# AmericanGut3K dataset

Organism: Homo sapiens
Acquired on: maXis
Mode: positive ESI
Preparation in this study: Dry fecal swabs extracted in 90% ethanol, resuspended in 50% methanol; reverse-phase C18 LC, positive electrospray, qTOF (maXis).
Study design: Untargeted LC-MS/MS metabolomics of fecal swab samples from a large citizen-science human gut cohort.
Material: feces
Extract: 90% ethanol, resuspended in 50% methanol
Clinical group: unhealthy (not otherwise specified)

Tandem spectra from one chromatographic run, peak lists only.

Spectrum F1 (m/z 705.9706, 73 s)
196.0856 0.12 / 204.9705 0.09
343.9808 0.10 / 375.9622 0.10
433.8166 0.10 / 435.9824 0.10
518.0003 0.08 / 539.0157 0.11
602.0252 0.13 / 643.8585 0.11
644.0140 1.00 / 644.9889 0.08
645.0244 0.14 / 705.9661 0.21

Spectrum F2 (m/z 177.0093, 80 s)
84.9602 0.37 / 85.0254 0.31
88.9534 0.32 / 130.9621 0.27
130.9810 0.30 / 131.0041 1.00
131.9756 0.33 / 135.9430 0.30
140.9956 0.24 / 149.0181 0.32
157.9994 0.29 / 158.9703 0.25
159.9495 0.23 / 167.0264 0.34

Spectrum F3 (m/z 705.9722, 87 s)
115.0368 0.08 / 171.9438 0.10
193.0643 0.08 / 477.9816 0.09
499.0665 0.09 / 510.3074 0.08
561.9960 0.11 / 570.8602 0.07
602.0286 0.25 / 644.0094 1.00
645.0243 0.13 / 646.0124 0.07
660.2233 0.10 / 705.9818 0.48

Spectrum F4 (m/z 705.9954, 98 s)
86.0939 0.09 / 330.9370 0.08
353.9543 0.07 / 451.2813 0.08
499.6691 0.09 / 562.0037 0.12
573.2111 0.08 / 584.0123 0.10
598.8264 0.08 / 602.0242 0.09
605.0363 0.08 / 644.0085 1.00
645.0175 0.09 / 685.9703 0.07

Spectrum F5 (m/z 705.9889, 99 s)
82.9416 0.04 / 84.0814 0.06
131.9566 0.04 / 285.1730 0.04
575.6772 0.04 / 582.0058 0.05
600.0729 0.04 / 636.2852 0.04
644.0131 1.00 / 645.0188 0.17
657.9623 0.04 / 665.8500 0.07
685.9798 0.05 / 705.9820 0.34

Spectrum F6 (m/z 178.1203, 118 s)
79.0197 0.08 / 91.0487 0.14
92.0553 0.05 / 119.0472 0.15
131.0046 0.08 / 135.9440 0.06
149.0087 0.05 / 151.9622 0.04
158.9656 0.06 / 170.0063 0.11
178.1239 1.00

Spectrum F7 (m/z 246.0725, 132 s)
88.0367 0.11 / 107.0905 0.07
124.0854 0.04 / 125.0198 0.05
126.0102 1.00 / 140.0026 0.04
188.9562 0.04 / 192.8793 0.05
193.0696 0.04 / 202.9808 0.05
227.0613 0.33 / 228.0598 0.04
229.0523 0.04 / 246.0692 0.14

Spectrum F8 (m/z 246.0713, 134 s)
88.0376 0.20 / 97.0648 0.05
124.0858 0.14 / 126.0109 1.00
127.0120 0.09 / 128.0064 0.15
163.0981 0.04 / 184.0342 0.07
186.8702 0.06 / 201.0391 0.05
214.0328 0.05 / 227.0583 0.19
228.0639 0.09 / 246.0688 0.30

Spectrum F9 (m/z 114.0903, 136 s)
90.9447 0.04 / 97.0572 0.06
100.9480 0.04 / 108.9519 0.06
114.0897 1.00

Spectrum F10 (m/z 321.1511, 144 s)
146.0172 0.06 / 168.0332 0.06
169.0181 0.07 / 181.0098 0.07
183.9371 0.05 / 184.0786 0.08
231.0513 0.05 / 279.9832 0.07
301.1906 0.06 / 303.1391 0.19
304.1419 0.09 / 305.1393 0.08
317.1046 0.08 / 321.1509 1.00

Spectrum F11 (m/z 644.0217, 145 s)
97.0270 1.00 / 143.0705 0.75
203.0978 0.90 / 259.0336 0.56
286.0442 0.63 / 304.9404 0.69
348.6817 0.62 / 349.1649 0.58
351.0977 0.56 / 359.1101 0.52
408.9694 0.67 / 451.9337 0.75
521.1728 0.54 / 602.0286 0.63

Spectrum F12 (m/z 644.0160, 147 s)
143.0665 0.13 / 185.0830 0.09
210.8984 0.10 / 237.0811 0.08
288.9026 0.12 / 289.1845 0.07
322.0217 0.07 / 424.3793 0.09
488.0623 0.16 / 492.0228 0.10
531.5524 0.13 / 542.0021 0.08
561.7896 0.12 / 644.0193 1.00

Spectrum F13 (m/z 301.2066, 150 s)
89.0581 0.28 / 133.0851 0.21
134.0927 0.03 / 136.0930 0.02
168.9926 0.02 / 177.0204 0.02
177.1146 0.11 / 195.1296 0.03
221.1306 0.03 / 239.1508 0.04
283.1742 1.00 / 284.1518 0.02
284.1788 0.17 / 285.1804 0.06

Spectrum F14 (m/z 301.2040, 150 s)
89.0088 0.02 / 89.0592 0.28
90.0622 0.03 / 133.0872 0.28
151.0942 0.02 / 177.1120 0.12
178.1114 0.02 / 283.1747 1.00
284.1778 0.12

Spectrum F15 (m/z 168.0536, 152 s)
84.9575 0.28 / 89.0613 0.09
123.0384 0.09 / 125.9785 0.05
126.0463 0.17 / 127.0766 0.09
130.0047 0.06 / 133.0142 0.10
134.0311 0.08 / 142.9986 0.07
143.9964 0.13 / 144.9611 0.08
155.0446 0.07 / 168.0532 1.00

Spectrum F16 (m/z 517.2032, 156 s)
142.9402 0.44 / 180.9951 0.37
199.0951 0.43 / 276.0301 0.39
280.0256 0.36 / 289.8107 0.33
298.1122 0.37 / 309.0164 0.35
389.0190 0.48 / 419.2388 0.81
437.2313 1.00 / 443.0728 0.48
450.0362 0.35 / 499.1952 0.80

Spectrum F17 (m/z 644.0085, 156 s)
143.0659 0.09 / 363.0082 0.10
438.9585 0.08 / 439.2281 0.10
444.0327 0.10 / 520.1472 0.11
550.0409 0.08 / 550.9352 0.13
596.1646 0.08 / 600.9717 0.09
602.0367 0.19 / 620.1934 0.09
637.2551 0.09 / 644.0115 1.00

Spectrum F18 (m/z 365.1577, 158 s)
305.1535 0.14 / 306.1534 0.02
363.1617 1.00 / 365.1600 0.14

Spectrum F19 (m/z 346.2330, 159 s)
89.0591 0.52 / 90.0606 0.04
133.0844 0.31 / 134.0866 0.05
177.1113 0.20 / 178.1106 0.05
221.1321 0.06 / 239.1527 0.04
240.1547 0.03 / 327.1043 0.03
327.1996 1.00 / 328.2045 0.23
329.2070 0.04 / 344.2279 0.04

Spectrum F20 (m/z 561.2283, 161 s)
143.0733 0.09 / 146.1050 0.09
163.0462 0.09 / 216.9053 0.08
217.0921 0.09 / 283.8464 0.09
362.9048 0.09 / 403.9084 0.09
481.2597 0.22 / 482.2652 0.23
486.9262 0.09 / 541.2744 0.13
559.3721 0.08 / 561.2267 1.00

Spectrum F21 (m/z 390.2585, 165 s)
89.0589 0.35 / 133.0851 0.34
177.1116 0.19 / 221.1387 0.05
265.1635 0.02 / 371.2288 1.00
372.2317 0.19 / 373.2262 0.03
388.2552 0.15 / 390.2600 0.02

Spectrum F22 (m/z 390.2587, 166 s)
89.0585 0.48 / 133.0861 0.35
134.0860 0.03 / 177.1116 0.34
178.1166 0.04 / 221.1424 0.04
239.1464 0.03 / 265.1720 0.03
283.1765 0.06 / 327.1994 0.03
371.2280 1.00 / 372.2306 0.30
373.2365 0.04 / 388.2548 0.17

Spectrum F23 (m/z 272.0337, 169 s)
92.0490 0.14 / 108.0431 0.17
116.0266 0.04 / 156.0108 1.00
157.0132 0.06 / 158.0066 0.05
272.0342 0.08

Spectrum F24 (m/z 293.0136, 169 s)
105.0742 0.08 / 142.0218 0.07
163.0924 0.05 / 170.0421 0.06
203.0989 0.05 / 221.0244 0.06
248.0253 0.05 / 256.0353 0.05
259.0578 0.06 / 261.1078 0.04
281.9003 0.03 / 289.9945 0.04
293.0129 1.00

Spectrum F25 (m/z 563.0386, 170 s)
271.0323 0.06 / 272.0412 0.02
293.0138 1.00 / 294.0138 0.10
295.0108 0.13 / 311.0209 0.02
363.0101 0.03

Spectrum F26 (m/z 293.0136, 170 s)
119.0866 0.08 / 150.9832 0.06
156.0126 0.04 / 163.9643 0.04
182.0976 0.04 / 192.9425 0.04
202.1052 0.04 / 231.9619 0.04
245.1296 0.03 / 266.9211 0.05
277.0570 0.05 / 280.9596 0.06
291.0667 0.04 / 293.0152 1.00

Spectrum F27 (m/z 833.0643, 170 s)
293.0132 1.00 / 294.0154 0.14
295.0099 0.12 / 311.0207 0.02
563.0382 0.16 / 564.0448 0.05
565.0363 0.03 / 566.0302 0.02

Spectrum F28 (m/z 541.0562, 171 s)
116.0284 0.03 / 156.0107 0.52
197.9687 0.03 / 239.1445 0.03
271.0310 1.00 / 272.0327 0.11
273.0265 0.08 / 293.0168 0.08
321.0855 0.03 / 331.1771 0.03
345.0014 0.02 / 403.0987 0.04
404.1130 0.02 / 464.9447 0.02

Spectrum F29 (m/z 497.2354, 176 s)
120.9983 0.06 / 188.9164 0.06
204.9883 0.05 / 222.9822 0.05
251.1697 0.05 / 267.0223 0.05
295.0386 0.06 / 344.1494 0.06
361.2236 0.10 / 394.0800 0.06
409.4832 0.07 / 469.3897 0.06
495.2429 0.60 / 497.2366 1.00

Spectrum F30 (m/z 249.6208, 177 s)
149.0120 0.39 / 162.0658 0.29
163.0225 0.31 / 164.0173 0.42
187.0312 0.35 / 196.0860 0.31
206.8574 0.46 / 215.0712 0.29
219.0147 0.35 / 219.0786 0.38
222.0746 0.33 / 227.1047 1.00
233.0703 0.66 / 240.9530 0.40

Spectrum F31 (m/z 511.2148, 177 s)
100.0170 0.02 / 233.0721 0.03
283.1638 0.03 / 295.9779 0.03
370.1688 0.03 / 393.1984 0.03
406.4287 0.03 / 451.2167 0.12
452.2224 0.06 / 453.2111 0.03
486.3923 0.03 / 509.0641 0.02
509.2198 1.00 / 511.2149 0.16

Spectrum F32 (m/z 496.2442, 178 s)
99.0442 0.04 / 235.1149 0.04
292.0667 0.04 / 300.0342 0.04
303.0375 0.06 / 315.2354 0.05
361.2464 0.05 / 375.1924 0.05
390.7316 0.06 / 413.2985 0.06
437.2352 0.63 / 438.2390 0.17
494.1867 0.05 / 496.2471 1.00

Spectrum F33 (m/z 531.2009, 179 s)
208.0221 0.08 / 229.1898 0.05
258.1383 0.05 / 271.1422 0.06
274.9281 0.06 / 354.9801 0.09
431.5086 0.09 / 433.0529 0.05
456.0013 0.05 / 473.1993 0.24
474.1970 0.06 / 475.2099 0.07
510.0635 0.05 / 531.2017 1.00

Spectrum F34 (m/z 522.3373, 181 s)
89.0587 0.40 / 131.0663 0.03
133.0845 0.43 / 134.0865 0.03
175.0946 0.03 / 177.1107 0.27
221.1358 0.04 / 309.1904 0.03
459.2747 0.03 / 503.3064 1.00
504.3073 0.20 / 505.3108 0.05
520.3337 0.84 / 522.3373 0.06

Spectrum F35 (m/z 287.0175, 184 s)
92.0469 0.09 / 108.0436 0.24
110.0597 0.06 / 130.0164 0.06
146.0414 0.05 / 148.0403 0.04
156.0100 1.00 / 157.0140 0.08
158.0049 0.09 / 167.0342 0.04
203.0731 0.06 / 285.0222 0.13
285.1093 0.19 / 287.0173 0.35

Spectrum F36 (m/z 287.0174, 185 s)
92.0483 0.21 / 99.0534 0.05
108.0440 0.41 / 132.0096 0.06
137.1692 0.05 / 144.0766 0.05
156.0109 1.00 / 157.0141 0.12
158.0080 0.18 / 159.0473 0.05
228.0194 0.05 / 285.0192 0.14
285.1100 0.16 / 287.0159 0.36

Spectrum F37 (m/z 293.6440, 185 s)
90.0584 0.22 / 111.0745 0.23
144.0788 0.24 / 163.0307 0.22
164.0663 0.22 / 166.0883 0.21
196.0849 0.33 / 197.8558 0.24
207.0544 0.30 / 233.0743 1.00
234.9878 0.22 / 240.1075 0.22
271.1268 0.98 / 277.0981 0.34

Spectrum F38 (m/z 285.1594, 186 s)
92.0501 0.20 / 107.0735 0.08
108.0427 0.20 / 130.0138 0.10
140.9950 0.07 / 156.0111 1.00
157.0141 0.18 / 158.0063 0.06
163.9812 0.06 / 180.9869 0.07
189.0391 0.08 / 193.0580 0.06
225.0867 0.13 / 247.0988 0.09

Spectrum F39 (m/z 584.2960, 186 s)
116.0651 0.02 / 193.0194 0.02
231.0924 0.02 / 307.3666 0.03
354.7747 0.02 / 414.4341 0.03
433.0100 0.03 / 461.1077 0.02
525.2892 0.49 / 526.2901 0.15
581.3171 0.03 / 581.8204 0.03
582.3590 0.02 / 584.2977 1.00

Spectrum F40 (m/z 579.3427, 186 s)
87.0425 0.12 / 89.0588 0.54
103.0373 0.54 / 133.0844 0.30
134.0881 0.08 / 147.0644 0.12
177.1086 0.20 / 191.0916 0.09
235.1105 0.12 / 279.1454 0.11
525.2889 0.86 / 561.3112 1.00
562.3160 0.20 / 579.3398 0.60

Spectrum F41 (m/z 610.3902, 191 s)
87.0441 0.04 / 89.0580 0.32
131.0698 0.03 / 133.0851 0.27
177.1133 0.09 / 221.1362 0.10
327.2004 0.03 / 591.3575 0.52
592.3639 0.16 / 593.3508 0.03
607.3398 0.03 / 608.2928 0.04
608.3883 1.00 / 610.3817 0.09

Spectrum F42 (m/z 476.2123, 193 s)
144.0879 0.11 / 190.0709 0.10
202.0730 0.11 / 216.0793 0.18
236.0744 0.10 / 258.1220 0.11
262.0890 0.35 / 280.1169 0.12
286.0844 0.09 / 288.1008 0.09
381.1832 0.20 / 440.1827 0.15
458.1967 0.17 / 476.2109 1.00

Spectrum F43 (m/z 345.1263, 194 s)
119.0693 0.04 / 122.1054 0.05
150.0365 0.21 / 151.1044 0.07
159.0694 0.04 / 178.0323 1.00
179.0283 0.08 / 180.0281 0.10
209.0745 0.08 / 279.1611 0.05
314.0809 0.18 / 315.0824 0.06
327.1178 0.04 / 345.1261 0.38

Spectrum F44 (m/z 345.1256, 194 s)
138.9255 0.03 / 150.0365 0.22
151.0398 0.04 / 151.0738 0.06
178.0024 0.03 / 178.0314 1.00
179.0398 0.07 / 204.0744 0.03
209.0758 0.05 / 239.1235 0.03
265.0646 0.03 / 303.1540 0.03
304.1544 0.03 / 345.1276 0.39

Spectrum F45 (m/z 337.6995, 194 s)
89.0578 1.00 / 133.0884 0.28
144.0732 0.67 / 177.1110 0.72
188.1052 0.65 / 189.0422 0.66
233.0769 0.27 / 255.1089 0.24
271.1263 0.22 / 283.0775 0.30
320.1964 0.29 / 321.1075 0.31
329.7014 0.28 / 331.1479 0.33

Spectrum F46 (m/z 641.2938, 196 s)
178.1317 0.04 / 226.0997 0.03
290.9301 0.04 / 291.7671 0.03
296.9503 0.03 / 389.9540 0.04
481.1205 0.04 / 583.2866 0.20
584.2878 0.06 / 592.1899 0.04
602.0207 0.04 / 638.3554 0.04
638.3968 0.04 / 641.3007 1.00

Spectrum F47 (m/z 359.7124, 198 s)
89.0573 1.00 / 133.0867 0.39
144.0751 0.36 / 150.0439 0.20
166.0903 0.85 / 177.1116 0.17
178.0351 0.32 / 188.1052 0.46
210.1162 0.21 / 251.0857 0.18
337.1710 0.17 / 340.7235 0.22
351.2078 0.29 / 351.6963 0.18

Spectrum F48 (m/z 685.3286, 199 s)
206.1155 0.03 / 275.0952 0.03
335.0451 0.03 / 338.9874 0.03
400.9806 0.03 / 413.1362 0.04
429.1247 0.03 / 501.0705 0.04
569.3137 0.06 / 605.6711 0.03
617.7662 0.03 / 622.0328 0.04
627.3215 0.15 / 685.3246 1.00

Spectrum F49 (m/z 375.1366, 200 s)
86.0577 0.09 / 131.0013 0.11
141.0325 0.07 / 150.0347 0.11
178.0316 0.74 / 179.0347 0.36
189.0496 0.09 / 199.0954 0.07
209.0724 0.26 / 210.1234 0.08
250.1064 0.15 / 300.0644 0.09
344.0970 0.09 / 375.1370 1.00

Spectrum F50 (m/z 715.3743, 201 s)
87.0486 0.08 / 211.1537 0.04
250.1092 0.05 / 374.1729 0.05
395.9573 0.04 / 437.1851 0.04
469.7538 0.04 / 497.3422 0.04
504.9745 0.05 / 523.9081 0.04
657.3712 0.23 / 658.3704 0.04
712.4145 0.07 / 715.3749 1.00

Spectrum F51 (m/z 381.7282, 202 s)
89.0611 0.44 / 102.0294 0.16
117.0903 0.15 / 133.0844 1.00
144.0768 0.53 / 151.0667 0.29
166.0892 0.54 / 177.1135 0.21
188.1026 0.51 / 210.1173 0.40
217.1090 0.18 / 269.9478 0.16
277.0939 0.17 / 374.2144 0.21

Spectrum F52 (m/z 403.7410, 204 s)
89.0590 1.00 / 90.0626 0.15
133.0854 0.86 / 144.0771 0.34
166.0888 0.41 / 177.1103 0.42
188.1042 0.53 / 210.1166 0.48
221.1352 0.26 / 232.1285 0.32
254.1372 0.17 / 384.2380 0.18
395.2299 0.92 / 396.7252 0.17

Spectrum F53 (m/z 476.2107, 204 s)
187.0459 0.11 / 190.0717 0.10
202.0667 0.09 / 216.0867 0.09
260.0738 0.10 / 262.0927 0.20
286.0922 0.09 / 288.1031 0.31
294.1327 0.08 / 381.1777 0.13
382.1805 0.11 / 440.1952 0.13
458.2033 0.23 / 476.2107 1.00

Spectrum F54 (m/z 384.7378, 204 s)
80.0513 0.18 / 89.0584 0.91
90.0615 0.15 / 123.9155 0.07
124.0798 0.23 / 131.0643 0.10
133.0853 1.00 / 155.1011 0.59
168.1067 0.09 / 177.1113 0.44
178.1136 0.12 / 199.1266 0.18
221.1350 0.14 / 309.1898 0.08

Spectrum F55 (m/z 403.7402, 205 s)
89.0592 0.93 / 103.0376 0.19
133.0824 0.56 / 134.0842 0.18
144.0769 0.49 / 155.1006 0.22
166.0867 0.58 / 177.1136 0.45
188.1031 1.00 / 210.1133 0.32
232.1281 0.46 / 254.1446 0.52
395.2318 0.64 / 395.7267 0.31

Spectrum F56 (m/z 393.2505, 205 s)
87.0415 0.20 / 89.0581 1.00
102.0668 0.16 / 103.0372 0.20
124.0814 0.20 / 133.0843 0.51
144.0772 0.20 / 155.0972 0.24
166.0882 0.11 / 175.0926 0.12
177.1115 0.56 / 188.1050 0.17
199.1279 0.14 / 221.1362 0.51

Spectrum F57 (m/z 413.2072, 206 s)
103.0410 0.08 / 107.0510 0.07
144.0770 0.08 / 148.0704 0.13
166.0887 0.07 / 177.0407 0.07
183.0898 0.07 / 195.1001 0.12
203.0766 0.08 / 275.1145 0.11
286.0326 0.08 / 321.0112 0.09
371.2296 0.07 / 413.2120 1.00

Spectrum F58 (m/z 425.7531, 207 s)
89.0586 0.98 / 133.0845 1.00
144.0750 0.30 / 166.0916 0.50
177.1114 0.40 / 178.1116 0.16
188.1036 0.68 / 210.1151 0.38
221.1356 0.20 / 232.1301 0.20
254.1445 0.32 / 406.2482 0.17
417.2386 0.68 / 417.7388 0.24

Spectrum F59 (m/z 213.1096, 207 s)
89.9360 0.09 / 107.0839 0.07
119.0855 0.10 / 192.9184 0.08
195.1259 0.06 / 195.1372 0.08
213.1077 1.00

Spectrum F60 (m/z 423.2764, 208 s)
89.0577 1.00 / 131.0694 0.37
133.0807 0.66 / 144.0749 0.49
147.0642 0.39 / 166.0884 0.76
177.1126 0.68 / 188.1067 0.39
210.1180 0.66 / 221.1376 0.84
276.1575 0.42 / 406.2558 0.86
420.7024 0.55 / 421.2061 0.52

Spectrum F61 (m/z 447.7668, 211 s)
89.0574 1.00 / 133.0843 0.82
144.0757 0.43 / 177.1133 0.70
188.1035 0.34 / 210.1137 0.31
254.1368 0.21 / 428.1322 0.70
428.2589 0.23 / 429.1478 0.35
436.7787 0.21 / 439.2545 0.46
439.7514 0.18 / 445.1666 0.24

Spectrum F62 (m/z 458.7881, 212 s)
89.0594 1.00 / 133.0846 0.95
134.0927 0.19 / 166.0884 0.16
177.1101 0.83 / 178.1154 0.35
188.1061 0.29 / 190.1216 0.14
199.1285 0.15 / 221.1385 0.53
243.1552 0.31 / 265.1636 0.17
450.2746 0.24 / 457.2331 0.64

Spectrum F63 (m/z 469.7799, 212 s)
89.0582 0.72 / 133.0837 1.00
144.0754 0.33 / 177.1122 0.28
178.1134 0.23 / 188.1041 0.18
232.1311 0.35 / 254.1461 0.42
265.1676 0.17 / 458.7877 0.32
459.2735 0.25 / 461.2697 0.58
461.7696 0.24 / 462.2733 0.19

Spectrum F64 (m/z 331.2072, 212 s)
139.0746 0.03 / 154.8584 0.05
157.0939 0.05 / 224.1343 0.05
237.0120 0.04 / 255.1083 0.05
301.1233 0.09 / 303.1761 0.05
306.9501 0.04 / 308.2121 0.04
309.1741 0.04 / 315.1349 0.04
329.1886 0.28 / 331.2092 1.00

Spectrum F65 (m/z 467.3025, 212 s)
89.0594 1.00 / 133.0855 0.91
155.1005 0.24 / 166.0876 0.36
177.1115 0.56 / 210.1136 0.54
221.1398 0.47 / 276.1523 0.20
287.1718 0.25 / 450.2832 0.27
458.7969 0.40 / 459.2878 0.38
461.2636 0.65 / 461.7646 0.32

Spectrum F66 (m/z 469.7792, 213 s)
89.0582 0.48 / 133.0853 1.00
144.0755 0.41 / 166.0886 0.29
177.1105 0.31 / 188.1038 0.61
210.1183 0.29 / 221.1372 0.16
232.1272 0.29 / 254.1413 0.16
265.1675 0.27 / 276.1544 0.21
461.2721 0.82 / 461.7617 0.27

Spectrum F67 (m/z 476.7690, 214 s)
87.0366 0.29 / 89.0583 0.45
103.0360 0.77 / 131.0008 0.25
133.0844 1.00 / 146.0409 0.21
177.1125 0.77 / 188.1042 0.20
217.1142 0.26 / 370.0026 0.24
375.1967 0.21 / 468.2578 0.70
468.7551 0.31 / 476.7733 0.26

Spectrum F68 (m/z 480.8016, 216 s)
89.0592 0.71 / 103.0367 0.16
133.0856 1.00 / 144.0772 0.14
155.0993 0.10 / 166.0926 0.21
168.1055 0.09 / 177.1112 0.72
199.1270 0.13 / 221.1392 0.34
243.1518 0.25 / 265.1651 0.19
472.7962 0.09 / 479.2456 0.27

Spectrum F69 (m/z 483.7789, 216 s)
89.0599 0.61 / 133.0848 1.00
144.0822 0.16 / 166.0912 0.24
177.1113 0.88 / 188.1041 0.77
199.1261 0.14 / 210.1209 0.26
217.1081 0.17 / 221.1429 0.14
232.1289 0.23 / 243.1546 0.16
265.1649 0.15 / 455.3065 0.15

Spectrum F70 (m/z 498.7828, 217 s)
89.0588 0.47 / 102.0687 0.13
133.0870 0.29 / 147.0687 0.14
173.0784 0.13 / 177.1138 0.26
210.1153 0.17 / 217.1007 0.14
221.1360 0.13 / 239.1183 0.25
265.1668 0.23 / 490.7861 0.19
495.7888 0.15 / 497.2012 1.00

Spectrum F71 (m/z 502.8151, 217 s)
89.0590 0.88 / 124.0803 0.17
133.0848 1.00 / 144.0775 0.15
155.1003 0.13 / 166.0896 0.14
177.1118 0.61 / 188.1027 0.33
199.1253 0.25 / 210.1178 0.18
221.1383 0.22 / 232.1276 0.14
243.1519 0.27 / 501.2617 0.50

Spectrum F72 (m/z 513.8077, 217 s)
89.0592 0.68 / 124.0825 0.18
133.0846 1.00 / 134.0862 0.17
166.0878 0.15 / 177.1120 0.80
188.1086 0.27 / 232.1332 0.53
254.1431 0.55 / 276.1628 0.24
483.7860 0.18 / 494.3032 0.19
505.2951 0.70 / 505.7945 0.66

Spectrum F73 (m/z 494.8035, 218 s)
80.0528 0.15 / 89.0580 1.00
102.0668 0.11 / 124.0794 0.22
133.0858 0.60 / 142.0909 0.08
155.0993 0.20 / 177.1139 0.61
190.1237 0.11 / 193.0504 0.16
199.1277 0.21 / 221.1424 0.08
243.1503 0.16 / 265.1636 0.08

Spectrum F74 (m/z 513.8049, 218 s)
89.0587 0.43 / 103.0364 0.23
133.0846 1.00 / 134.0877 0.16
144.0781 0.17 / 166.0870 0.28
177.1131 0.16 / 188.1066 0.21
199.1244 0.16 / 210.1206 0.27
221.1357 0.22 / 232.1318 0.32
254.1326 0.24 / 505.3000 0.51

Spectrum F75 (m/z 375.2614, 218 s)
83.0482 0.93 / 98.0974 0.13
115.0729 0.42 / 116.1056 0.08
127.0738 0.12 / 158.1163 0.36
159.1136 0.06 / 163.0758 0.06
201.0710 0.07 / 268.9357 0.07
357.1549 0.09 / 373.0836 0.08
373.1558 0.07 / 375.2615 1.00

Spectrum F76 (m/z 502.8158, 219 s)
80.0532 0.21 / 87.0425 0.34
89.0593 0.90 / 124.0793 0.22
133.0853 0.81 / 144.0739 0.42
147.0672 0.18 / 166.0897 0.18
177.1125 1.00 / 188.1009 0.23
199.1245 0.38 / 221.1338 0.25
265.1571 0.36 / 501.2556 0.56

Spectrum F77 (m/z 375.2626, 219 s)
83.0477 1.00 / 89.0601 0.07
113.0594 0.08 / 115.0735 0.39
116.0732 0.08 / 116.1065 0.11
127.0731 0.12 / 142.0948 0.07
158.1167 0.62 / 167.0207 0.08
177.1121 0.11 / 178.0329 0.22
328.3578 0.07 / 375.2609 0.78

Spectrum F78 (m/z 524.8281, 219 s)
89.0585 1.00 / 133.0856 0.73
144.0770 0.10 / 155.1039 0.13
166.0921 0.19 / 177.1110 0.33
188.1025 0.16 / 199.1235 0.20
210.1151 0.13 / 232.1325 0.16
243.1510 0.37 / 254.1451 0.16
265.1689 0.11 / 523.2722 0.37

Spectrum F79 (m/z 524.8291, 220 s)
89.0583 0.82 / 133.0849 1.00
134.0880 0.11 / 144.0752 0.13
166.0884 0.14 / 177.1129 0.60
188.1036 0.20 / 199.1249 0.29
210.1162 0.13 / 221.1394 0.22
232.1287 0.08 / 243.1483 0.24
276.1555 0.09 / 523.2705 0.51

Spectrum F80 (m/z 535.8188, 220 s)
89.0583 0.77 / 133.0858 0.85
144.0754 0.46 / 177.1121 0.85
193.0495 0.76 / 232.1295 0.30
237.0774 0.41 / 254.1429 0.29
276.1553 0.42 / 516.3116 0.36
519.2388 0.42 / 527.3076 1.00
527.8089 0.40 / 535.8167 0.64

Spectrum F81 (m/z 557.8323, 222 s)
89.0597 0.40 / 133.0852 0.83
177.1109 0.44 / 188.1049 0.63
232.1299 0.21 / 254.1437 0.29
276.1539 0.26 / 546.8477 0.37
547.3375 0.34 / 549.3220 1.00
549.8234 0.33 / 550.8271 0.19
555.8508 0.21 / 557.8344 0.64

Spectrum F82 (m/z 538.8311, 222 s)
89.0581 0.74 / 103.0370 0.12
124.0813 0.23 / 133.0846 1.00
155.0981 0.13 / 175.0965 0.09
177.1111 0.45 / 193.0498 0.13
199.1242 0.34 / 221.1378 0.27
222.1401 0.12 / 243.1554 0.11
265.1612 0.16 / 527.3209 0.09

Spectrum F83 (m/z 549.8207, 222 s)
89.0590 1.00 / 117.0892 0.17
131.0699 0.15 / 133.0857 0.83
166.0911 0.28 / 175.0965 0.15
177.1122 0.61 / 188.1064 0.28
193.0502 0.16 / 221.1368 0.17
231.1181 0.13 / 232.1294 0.16
243.1517 0.19 / 254.1414 0.15

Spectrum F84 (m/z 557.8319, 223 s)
89.0581 1.00 / 133.0849 0.96
144.0753 0.35 / 177.1126 0.78
188.1048 0.50 / 210.1159 0.45
221.1403 0.28 / 232.1284 0.28
254.1450 0.51 / 547.3358 0.21
549.3210 0.73 / 550.3235 0.33
555.8599 0.18 / 557.8342 0.69

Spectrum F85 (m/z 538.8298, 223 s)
87.0420 0.35 / 89.0592 0.57
124.0808 0.23 / 133.0853 1.00
155.0992 0.48 / 175.0974 0.14
177.1127 0.86 / 199.1265 0.36
221.1411 0.22 / 263.1442 0.14
304.8007 0.18 / 353.2154 0.14
435.2192 0.15 / 536.2855 0.13

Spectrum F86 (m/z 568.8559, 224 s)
89.0582 1.00 / 131.0724 0.12
133.0856 0.73 / 166.0878 0.17
177.1125 0.62 / 188.1047 0.13
199.1293 0.15 / 210.1163 0.30
221.1362 0.22 / 232.1296 0.22
243.1509 0.12 / 265.1665 0.20
276.1532 0.15 / 567.2970 0.47

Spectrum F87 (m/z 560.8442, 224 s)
80.0538 0.13 / 89.0585 0.92
102.0666 0.18 / 124.0798 0.19
133.0847 1.00 / 155.0982 0.20
156.0999 0.10 / 177.1120 0.87
178.1180 0.12 / 193.0488 0.10
199.1254 0.29 / 221.1385 0.33
243.1502 0.26 / 265.1630 0.16

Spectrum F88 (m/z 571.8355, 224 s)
87.0428 0.14 / 89.0583 1.00
133.0856 0.77 / 144.0782 0.31
166.0896 0.37 / 177.1110 0.77
188.1042 0.13 / 199.1247 0.11
210.1164 0.22 / 221.1348 0.33
243.1513 0.23 / 254.1447 0.16
569.3177 0.11 / 571.8397 0.17

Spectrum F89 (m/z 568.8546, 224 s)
89.0591 1.00 / 133.0845 0.99
162.0738 0.13 / 166.0895 0.16
177.1111 0.93 / 188.1047 0.36
199.1215 0.15 / 210.1155 0.18
221.1410 0.43 / 232.1271 0.22
243.1525 0.17 / 254.1413 0.17
567.3022 0.46 / 568.8538 0.23

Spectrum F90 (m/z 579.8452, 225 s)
89.0577 0.78 / 102.0664 0.25
133.0836 0.60 / 177.1111 0.62
193.0479 0.32 / 210.1158 0.33
237.0709 0.37 / 276.1545 0.33
563.2639 0.44 / 564.2879 0.22
569.3458 0.29 / 571.3213 0.29
571.8350 0.46 / 579.8450 1.00

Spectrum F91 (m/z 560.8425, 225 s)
89.0588 0.95 / 117.0897 0.20
133.0858 1.00 / 146.0891 0.15
155.1009 0.24 / 164.1052 0.20
177.1109 0.76 / 180.0971 0.16
190.1206 0.17 / 199.1254 0.26
221.1365 0.25 / 243.1522 0.19
265.1656 0.44 / 432.7178 0.15
